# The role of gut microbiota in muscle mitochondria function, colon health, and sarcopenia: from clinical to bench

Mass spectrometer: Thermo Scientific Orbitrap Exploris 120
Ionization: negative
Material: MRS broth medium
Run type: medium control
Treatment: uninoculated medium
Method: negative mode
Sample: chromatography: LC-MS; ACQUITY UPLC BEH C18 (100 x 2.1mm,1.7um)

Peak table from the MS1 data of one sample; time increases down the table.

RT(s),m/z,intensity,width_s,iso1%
44,76.6,2.0e5,5,-
44,354.2,1.8e5,9,-
44,751.4,1.7e5,3,-
44,367.2,1.6e5,10,-
44,375.1,1.3e5,12,-
44,370.1,9.6e4,4,-
45,355.1,7.6e5,5,-
45,150.1,6.3e5,5,-
45,735.4,3.4e5,5,-
45,74.0,1.7e5,4,-
45,332.1,1.5e5,5,-
45,307.1,1.1e5,24,-
45,76.8,7.7e4,5,-
45,136.0,1.4e6,3,-
45,293.1,1.0e6,6,-
45,108.0,4.1e5,6,-
45,469.1,1.6e5,4,-
46,632.3,4.6e5,5,-
46,795.4,2.0e5,3,-
46,79.9,6.6e4,5,-
47,349.1,6.2e5,4,-
47,309.1,4.5e5,9,-
47,359.1,3.3e5,3,-
47,81.5,1.7e5,8,-
47,462.2,1.7e5,3,-
47,287.1,1.4e6,4,-
47,716.4,1.4e6,7,-
47,365.1,8.4e5,4,-
47,426.1,2.6e5,3,-
47,316.1,1.7e5,5,-
47,450.2,1.1e5,5,-
48,172.1,1.5e6,11,-
48,254.1,1.4e6,5,-
48,180.1,1.3e6,11,-
48,225.1,6.2e5,11,-
48,673.4,5.5e5,9,-
48,258.1,5.2e5,17,-
48,140.0,4.6e5,7,-
48,393.2,1.4e5,4,-
48,354.1,9.9e4,19,-
